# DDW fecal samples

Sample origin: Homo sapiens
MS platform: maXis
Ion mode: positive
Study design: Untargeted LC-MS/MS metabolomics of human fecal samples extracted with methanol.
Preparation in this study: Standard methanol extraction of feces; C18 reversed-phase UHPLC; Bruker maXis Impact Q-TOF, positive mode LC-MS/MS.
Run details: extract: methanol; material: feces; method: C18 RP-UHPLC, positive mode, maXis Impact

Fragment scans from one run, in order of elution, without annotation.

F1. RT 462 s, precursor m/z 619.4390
331.955   23
351.961   24
393.972   64
413.977   33
415.970   34
455.987   50
457.985   16
475.995   56
477.989   96
540.006   285
541.007   29
558.015   107
617.425   21
619.440   999

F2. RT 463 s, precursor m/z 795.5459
455.332   5
607.557   7
729.936   5
795.545   999

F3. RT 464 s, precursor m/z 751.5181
749.501   8
751.518   999

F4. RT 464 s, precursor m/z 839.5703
837.537   11
839.571   999

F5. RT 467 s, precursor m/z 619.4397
289.939   7
331.953   18
351.958   14
393.969   32
413.977   23
415.972   21
455.988   26
457.980   7
475.993   31
477.990   55
540.006   144
541.009   13
558.018   60
619.439   999

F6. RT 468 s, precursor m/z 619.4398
289.943   11
321.240   15
331.952   16
351.961   12
393.971   33
413.977   21
415.971   20
455.988   31
475.994   34
477.989   62
540.006   174
541.011   13
558.016   64
619.440   999

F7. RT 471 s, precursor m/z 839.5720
355.284   5
839.571   999

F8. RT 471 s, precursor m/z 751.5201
751.519   999

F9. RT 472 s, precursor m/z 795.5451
501.258   16
795.545   999

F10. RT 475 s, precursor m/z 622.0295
477.990   42
540.006   107
558.017   40
619.440   999
620.443   412
622.029   870

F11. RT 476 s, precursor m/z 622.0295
393.970   32
477.990   53
540.007   118
558.018   46
619.440   881
620.443   358
622.029   999

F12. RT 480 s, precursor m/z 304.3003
80.050   133
304.300   999

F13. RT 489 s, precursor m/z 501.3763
498.278   105
499.281   50
499.365   61
501.377   999

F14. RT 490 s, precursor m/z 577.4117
303.185   71
397.347   999
398.351   330
399.354   36
415.356   38
575.414   681
577.417   51

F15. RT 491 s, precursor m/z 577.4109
303.185   88
397.346   999
398.350   297
399.356   45
415.355   37
575.414   720
577.418   55

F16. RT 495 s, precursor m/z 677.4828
283.126   21
395.367   24
536.547   37
538.518   102
539.523   40
631.389   73
675.415   32
677.482   999

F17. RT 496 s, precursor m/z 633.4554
631.423   120
633.456   999

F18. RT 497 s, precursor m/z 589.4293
133.101   12
409.347   132
410.352   41
411.363   31
589.429   999

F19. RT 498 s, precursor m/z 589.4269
409.347   263
410.347   114
411.358   19
587.398   14
589.430   999

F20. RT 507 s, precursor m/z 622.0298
289.943   9
331.953   15
351.961   10
393.971   27
413.977   19
415.976   18
455.987   22
457.983   8
475.994   27
477.989   47
540.007   119
541.011   16
558.016   45
622.029   999

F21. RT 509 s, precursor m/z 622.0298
331.954   13
351.960   12
393.970   25
395.966   7
413.977   16
415.976   17
455.987   24
475.995   30
477.990   44
478.989   6
540.006   123
541.010   13
558.017   35
622.029   999

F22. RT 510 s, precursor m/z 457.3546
121.100   48
161.134   50
173.130   51
175.149   44
187.147   70
193.159   64
203.143   44
421.348   494
422.351   203
437.340   188
439.358   135
440.360   59
455.351   999
457.353   221

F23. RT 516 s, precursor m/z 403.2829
135.118   44
311.294   452
312.296   118
385.344   65
403.284   999

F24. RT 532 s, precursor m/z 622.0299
289.944   7
331.953   12
351.961   9
393.970   26
413.977   18
415.973   16
455.987   22
457.983   7
475.995   23
477.988   43
540.006   118
541.008   17
558.017   40
622.029   999

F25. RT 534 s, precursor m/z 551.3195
189.127   36
258.152   73
276.159   67
313.202   40
331.213   65
449.252   59
450.268   40
451.262   49
477.249   91
495.256   54
548.321   38
549.379   112
551.321   999

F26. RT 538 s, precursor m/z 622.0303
289.944   7
331.955   14
351.961   9
393.971   27
413.975   14
415.973   17
455.987   24
457.986   7
475.994   28
477.990   44
540.006   117
541.007   14
558.017   43
622.030   999

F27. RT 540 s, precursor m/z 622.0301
331.955   16
351.960   10
353.955   8
393.972   24
413.977   18
415.973   18
455.987   22
457.985   8
475.994   25
477.990   54
540.007   119
541.011   15
558.018   46
622.030   999

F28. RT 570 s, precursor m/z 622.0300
289.943   10
331.955   15
351.960   9
393.973   26
413.978   19
415.974   18
455.988   24
457.983   8
475.994   27
477.992   47
540.007   119
541.009   18
558.018   42
622.030   999

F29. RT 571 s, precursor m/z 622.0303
289.944   7
331.955   12
351.960   10
393.970   26
413.976   17
415.973   18
455.988   24
457.984   8
475.993   29
477.989   48
540.006   117
541.009   16
558.016   46
622.030   999

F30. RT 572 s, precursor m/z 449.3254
96.087   42
133.101   43
147.120   42
167.069   52
175.111   43
434.364   68
446.362   43
447.323   263
449.324   999

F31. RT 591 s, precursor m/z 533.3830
137.131   23
411.362   49
531.394   44
533.381   999

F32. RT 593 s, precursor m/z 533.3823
282.280   32
531.378   61
531.448   42
533.382   999

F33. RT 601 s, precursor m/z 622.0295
289.943   8
331.954   14
351.960   11
393.971   27
413.977   20
415.974   19
455.987   22
457.983   8
475.994   26
477.989   48
540.006   119
541.008   15
558.017   43
622.030   999

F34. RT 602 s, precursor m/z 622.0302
289.942   9
331.954   12
351.960   10
353.956   7
393.970   28
413.977   17
415.973   15
455.989   22
475.994   27
477.989   49
540.006   117
541.010   13
558.015   38
622.030   999

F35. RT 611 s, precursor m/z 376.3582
376.359   999

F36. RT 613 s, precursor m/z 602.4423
124.091   48
125.080   48
159.115   52
317.173   168
319.189   196
395.376   41
396.371   65
413.384   41
488.300   58
490.316   183
599.458   63
600.426   204
602.441   999

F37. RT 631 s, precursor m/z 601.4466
311.294   53
315.161   53
317.173   999
318.176   208
319.188   39
319.219   60
599.429   83
601.444   367

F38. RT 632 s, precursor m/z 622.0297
289.942   7
331.953   11
351.961   9
393.972   24
413.976   14
415.973   17
455.986   21
475.994   24
477.989   49
478.992   6
540.006   107
541.009   13
558.018   41
622.030   999

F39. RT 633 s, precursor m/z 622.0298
289.944   7
331.953   12
351.958   10
393.971   26
413.978   14
415.974   16
455.988   24
475.994   26
477.989   46
478.988   8
540.006   120
541.008   15
558.018   38
622.030   999

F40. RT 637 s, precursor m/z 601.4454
315.155   102
317.173   999
318.175   194
319.188   61
411.363   347
412.364   100
413.369   34
599.427   88
601.443   296

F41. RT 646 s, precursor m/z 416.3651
122.072   32
123.080   36
135.080   32
150.067   194
151.075   999
152.080   167
177.091   92
191.106   192
205.120   33
416.366   244

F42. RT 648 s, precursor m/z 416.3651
122.073   32
123.080   50
150.067   184
151.075   999
152.080   139
177.091   64
191.106   155
416.365   183

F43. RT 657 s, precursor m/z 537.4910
94.064   33
121.096   35
250.252   97
256.264   50
262.252   999
263.256   207
264.264   54
280.263   269
282.280   261
283.283   86
336.801   32
500.492   34

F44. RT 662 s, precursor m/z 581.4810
123.114   39
147.117   43
204.016   39
282.278   33
411.366   126
558.014   40
579.462   33
581.477   999

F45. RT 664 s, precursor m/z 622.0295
289.944   9
331.954   13
351.960   11
393.970   29
413.978   17
415.973   17
455.988   24
457.984   8
475.994   30
477.990   49
540.007   121
541.009   15
558.017   46
622.030   999

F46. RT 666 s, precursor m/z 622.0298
289.943   9
331.954   12
351.960   10
393.970   25
413.978   18
415.971   16
455.988   23
457.984   7
475.995   28
477.989   46
540.007   122
541.009   14
558.017   44
622.029   999

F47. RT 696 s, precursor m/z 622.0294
264.269   13
289.942   8
331.954   14
351.961   7
393.970   25
413.977   17
415.973   16
455.987   21
475.994   23
477.990   42
540.006   111
541.010   15
558.016   43
622.030   999

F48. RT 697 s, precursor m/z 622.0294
264.270   18
331.953   13
351.960   12
393.971   25
413.978   16
415.973   17
455.988   23
457.984   8
475.993   28
477.990   48
540.006   121
541.010   15
558.016   45
622.030   999

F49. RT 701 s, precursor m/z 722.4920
439.202   131
440.216   43
495.266   769
496.271   230
497.277   50
551.328   988
552.334   402
553.335   66
607.392   999
608.397   346
609.397   83
663.454   756
664.461   368
665.460   69

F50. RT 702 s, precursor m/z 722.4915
439.204   123
440.207   49
495.267   685
496.270   252
497.272   44
551.329   989
552.333   373
553.335   65
607.392   999
608.396   401
609.397   84
663.455   762
664.459   368
665.463   89

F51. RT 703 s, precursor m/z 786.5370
123.091   73
124.087   999
125.088   94
126.068   50
439.206   87
495.268   410
496.274   144
551.328   541
552.329   231
553.348   36
607.393   474
608.399   289
663.454   500
664.459   140

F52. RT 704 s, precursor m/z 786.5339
123.091   71
124.086   999
125.086   138
439.205   92
495.266   543
496.271   196
551.327   674
552.332   253
607.391   601
608.393   248
609.399   102
663.455   519
664.455   274
665.457   51

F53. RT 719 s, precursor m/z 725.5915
283.266   44
725.590   999

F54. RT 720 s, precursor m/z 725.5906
284.266   48
725.593   999

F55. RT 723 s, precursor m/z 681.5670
284.274   36
681.565   999

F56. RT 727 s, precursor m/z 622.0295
289.943   8
331.954   15
351.960   11
393.971   25
413.975   15
415.973   14
455.988   22
457.981   7
475.995   28
477.989   47
540.006   111
541.009   15
558.018   44
622.029   999

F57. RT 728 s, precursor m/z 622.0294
287.948   7
289.942   8
331.954   14
351.960   13
393.971   29
413.977   21
415.973   21
455.986   25
475.994   27
477.990   50
540.007   124
541.010   17
558.018   49
622.029   999

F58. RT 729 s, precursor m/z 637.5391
283.264   41
637.538   999

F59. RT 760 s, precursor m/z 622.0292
289.943   8
331.953   10
351.961   8
393.971   23
413.977   14
415.973   15
455.987   21
475.994   24
477.989   43
540.005   115
541.008   16
558.016   38
619.529   8
622.029   999

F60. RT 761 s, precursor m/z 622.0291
289.942   7
331.953   11
351.960   8
353.953   7
393.971   22
413.976   19
415.972   18
455.987   21
475.995   24
477.989   47
540.007   121
541.009   18
558.018   42
622.029   999

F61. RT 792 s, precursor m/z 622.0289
291.938   8
331.954   12
351.959   11
393.970   18
413.977   14
415.972   16
455.988   19
457.984   9
475.995   23
477.988   49
540.006   112
541.009   12
558.018   38
622.029   999

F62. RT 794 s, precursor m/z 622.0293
289.942   8
331.954   10
351.959   16
393.970   25
413.975   19
415.972   18
455.987   20
457.981   7
475.993   26
477.988   53
540.006   119
541.009   15
558.018   42
622.029   999

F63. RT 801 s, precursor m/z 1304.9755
622.032   46
701.963   999
702.962   136
703.960   542
704.964   60
711.953   67
713.959   63
1304.978   104

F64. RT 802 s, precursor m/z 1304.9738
701.962   999
702.961   130
703.959   385
704.961   42
711.954   73
1304.965   87

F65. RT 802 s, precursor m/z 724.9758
250.940   39
582.020   41
602.022   47
622.022   37
681.959   141
695.966   37
701.960   999
702.960   127
703.962   453
704.956   65
705.977   37
711.958   96
713.963   49

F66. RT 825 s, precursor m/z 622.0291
289.942   8
331.954   12
351.960   12
393.971   23
413.977   17
415.972   18
455.988   22
457.982   7
475.995   26
477.988   49
540.006   116
541.010   19
558.016   48
622.029   999

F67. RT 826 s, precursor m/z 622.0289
289.943   9
331.954   12
351.958   12
393.970   27
413.977   17
415.973   20
455.987   24
457.982   9
475.993   26
477.989   49
540.007   118
541.009   17
558.016   45
622.029   999
